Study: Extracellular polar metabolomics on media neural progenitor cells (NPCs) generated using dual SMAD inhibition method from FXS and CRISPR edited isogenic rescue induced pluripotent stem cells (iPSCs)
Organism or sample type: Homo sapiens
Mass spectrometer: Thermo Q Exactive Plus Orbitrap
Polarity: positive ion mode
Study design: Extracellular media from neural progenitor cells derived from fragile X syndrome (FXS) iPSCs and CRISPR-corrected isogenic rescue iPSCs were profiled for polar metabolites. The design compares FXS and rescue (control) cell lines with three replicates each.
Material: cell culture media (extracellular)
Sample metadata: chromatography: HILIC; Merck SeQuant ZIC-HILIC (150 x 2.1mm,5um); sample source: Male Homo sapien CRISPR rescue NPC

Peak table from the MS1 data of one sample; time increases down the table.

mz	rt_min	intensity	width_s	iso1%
180.077	7.91	9.3e4	10	-
188.091	7.91	9.2e4	17	-
189.113	7.93	3.5e5	14	-
110.068	7.93	3.3e5	6	-
132.065	7.93	2.6e5	20	-
218.092	7.93	2.5e5	16	-
264.097	7.93	2.1e5	14	-
244.079	7.93	2.1e5	11	-
204.113	7.93	2.0e5	17	-
300.155	7.93	1.7e5	26	-
192.076	7.93	1.6e5	14	-
266.170	7.93	1.4e5	31	-
155.045	7.93	1.4e5	14	-
164.092	7.93	1.0e5	11	-
127.058	7.93	9.3e4	10	-
257.148	7.93	9.1e4	17	-
109.040	7.93	9.0e4	10	-
305.110	7.93	7.6e4	13	-
255.154	7.96	2.9e5	34	-
102.034	7.96	1.8e5	6	-
129.139	7.96	1.8e5	74	-
122.071	7.96	1.6e5	23	-
227.129	7.96	1.5e5	18	-
367.065	7.96	1.5e5	9	-
103.123	7.96	1.4e5	10	-
253.022	7.96	1.3e5	7	-
131.081	7.96	1.1e5	28	-
151.039	7.98	3.8e5	10	-
307.026	7.98	3.0e5	26	-
136.048	7.98	2.6e5	9	-
204.086	7.98	1.9e5	36	-
209.033	7.98	1.6e5	17	-
143.019	7.98	1.5e5	10	-
435.057	7.98	1.4e5	17	-
170.032	7.98	1.4e5	7	-
161.128	7.98	1.4e5	90	-
211.552	7.98	1.2e5	9	-
198.076	7.98	1.2e5	17	-
198.097	8.00	3.6e5	17	-
181.028	8.00	3.1e5	17	-
280.092	8.00	2.9e5	13	-
239.032	8.00	2.6e5	7	-
184.045	8.00	2.3e5	11	-
296.065	8.00	1.8e5	14	-
215.556	8.00	1.7e5	11	-
386.145	8.00	1.5e5	23	-
91.055	8.00	1.4e5	11	-
282.087	8.00	1.3e5	7	-
308.091	8.00	1.2e5	18	-
140.002	8.03	3.7e5	20	-
124.024	8.03	2.1e5	17	-
130.068	8.03	2.0e5	9	-
145.049	8.03	1.9e5	17	-
97.029	8.03	1.9e5	41	-
216.066	8.03	1.7e5	23	-
160.181	8.03	1.0e5	6	-
225.144	8.05	3.1e5	30	-
183.047	8.05	3.1e5	8	-
247.106	8.05	1.8e5	38	-
195.133	8.05	1.0e5	10	-
108.045	8.05	9.6e4	11	-
542.198	8.07	2.9e5	10	-
365.086	8.07	2.7e5	13	-
349.108	8.07	1.9e5	7	-
469.078	8.07	1.5e5	24	-
163.060	8.07	1.3e5	10	-
413.212	8.07	1.2e5	7	-
254.102	8.10	3.0e5	8	-
268.186	8.10	2.5e5	73	-
445.164	8.10	2.2e5	14	-
215.102	8.10	1.8e5	43	-
279.093	8.10	1.3e5	14	-
118.134	8.10	1.2e5	28	-
347.084	8.12	4.4e5	11	-
358.218	8.12	3.2e5	41	-
172.060	8.12	2.8e5	11	-
170.081	8.12	2.3e5	21	-
147.088	8.14	4.3e5	18	-
147.057	8.14	3.7e5	16	-
251.160	8.14	3.5e5	13	-
206.128	8.14	2.6e5	18	-
185.092	8.14	2.6e5	27	-
202.118	8.14	2.0e5	8	-
239.113	8.14	1.9e5	11	-
306.181	8.14	1.7e5	10	-
105.045	8.14	1.7e5	17	-
85.052	8.14	1.7e5	16	-
253.147	8.14	1.4e5	50	-
348.070	8.14	1.1e5	10	-
206.025	8.17	3.9e5	11	-
477.161	8.17	3.6e5	14	-
147.063	8.17	3.5e5	17	-
317.103	8.17	2.4e5	16	-
150.084	8.17	2.2e5	17	-
149.077	8.17	2.1e5	13	-
170.055	8.17	1.7e5	8	-
239.160	8.17	1.6e5	68	-
147.019	8.19	4.2e5	13	-
252.134	8.19	3.9e5	14	-
254.149	8.19	3.5e5	17	-
